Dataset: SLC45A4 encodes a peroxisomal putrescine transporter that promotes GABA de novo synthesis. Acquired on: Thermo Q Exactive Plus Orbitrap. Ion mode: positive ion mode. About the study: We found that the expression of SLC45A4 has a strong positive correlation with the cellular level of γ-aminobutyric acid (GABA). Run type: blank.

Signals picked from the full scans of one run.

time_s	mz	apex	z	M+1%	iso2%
533	296.956	6.9e4	-	-	-
534	260.044	1.2e5	-	-	-
535	141.005	2.5e5	-	-	-
536	339.970	5.8e4	-	-	-
538	86.097	6.7e4	-	-	-
541	404.992	8.9e4	-	-	-
544	242.052	1.4e5	-	-	-
545	379.993	1.7e5	-	-	-
548	223.008	9.8e4	-	-	-
550	223.058	6.5e4	-	-	-
551	97.992	5.4e4	-	-	-
552	198.989	1.9e5	-	-	-
554	204.016	7.9e4	-	-	-
554	200.023	3.2e6	-	-	-
554	420.970	3.5e5	-	-	-
554	158.996	2.1e5	-	-	-
554	177.007	1.0e5	-	-	-
555	180.978	9.3e5	1	4	-
555	98.976	5.0e5	-	-	-
555	218.033	3.1e5	-	-	-
555	219.017	5.7e4	-	-	-
555	116.986	5.5e4	-	-	-
555	222.005	1.4e6	-	-	-
555	199.039	2.7e5	-	-	-
556	338.967	5.9e5	-	-	-
556	496.956	1.7e5	-	-	-
556	502.973	1.1e5	-	-	-
559	139.123	1.4e5	-	-	-
559	170.165	6.5e4	-	-	-
574	129.102	2.2e5	-	-	-
574	284.870	1.0e5	-	-	-
575	257.932	3.9e5	-	-	-
575	262.888	1.3e5	-	-	-
576	274.959	6.5e4	-	-	-
581	142.938	2.4e5	-	-	-
581	259.951	1.2e5	-	-	-
581	218.974	9.1e4	-	-	-
581	260.001	7.5e4	-	-	-
582	240.906	5.4e4	-	-	-
582	162.907	1.3e5	-	-	-
582	281.933	8.7e4	-	-	-
584	320.896	8.3e4	-	-	-
587	436.341	1.0e5	-	-	-
595	145.097	5.5e4	-	-	-
612	338.341	5.8e4	-	-	-
645	288.247	8.0e4	-	-	-
661	287.243	4.5e5	-	-	-
673	149.128	5.4e4	-	-	-
678	265.955	7.2e4	-	-	-
682	378.959	7.8e4	-	-	-
692	449.336	5.5e4	-	-	-
703	420.278	7.2e4	-	-	-
706	419.274	3.3e5	-	-	-
712	401.206	1.0e5	-	-	-
744	302.973	2.8e5	-	-	-
747	215.125	5.5e4	-	-	-
749	261.109	1.2e5	1	17	-
762	278.955	9.1e4	-	-	-
770	502.973	1.2e5	-	-	-
770	177.007	6.8e4	-	-	-
773	263.984	9.3e4	-	-	-
774	203.223	1.1e5	-	-	-
776	260.044	5.8e4	-	-	-
777	286.942	1.2e5	-	-	-
777	460.962	5.6e4	-	-	-
779	262.981	1.3e6	-	-	-
793	257.932	5.9e4	-	-	-
799	322.909	1.0e5	-	-	-
800	240.906	5.5e4	-	-	-
800	246.923	8.9e4	-	-	-
800	142.938	3.0e5	-	-	-
800	164.920	2.9e5	-	-	-
800	259.951	9.4e4	-	-	-
800	281.933	7.6e4	-	-	-
801	218.974	5.4e4	-	-	-
809	436.341	6.7e4	-	-	-
834	259.960	9.1e4	-	-	-
878	383.203	1.7e5	-	-	-
888	244.932	6.2e4	-	-	-
890	130.159	1.7e5	-	-	-
910	368.945	6.5e4	-	-	-
918	107.967	6.4e4	-	-	-
928	384.976	5.4e4	-	-	-
933	344.984	3.9e5	-	-	-
933	426.987	2.3e5	-	-	-
940	260.044	5.8e4	-	-	-
941	158.996	8.0e4	-	-	-
941	184.045	8.9e4	-	-	-
942	177.007	6.6e4	-	-	-
944	146.165	3.4e6	1	8	-
944	129.139	1.6e5	-	-	-
945	203.223	1.1e5	-	-	-
945	139.050	1.0e5	-	-	-
946	234.169	6.8e4	-	-	-
948	252.144	5.9e4	-	-	-
948	104.071	1.1e5	-	-	-
949	206.138	8.8e4	-	-	-
949	322.918	6.4e4	-	-	-
949	300.937	1.2e5	-	-	-
950	136.062	1.2e5	-	-	-
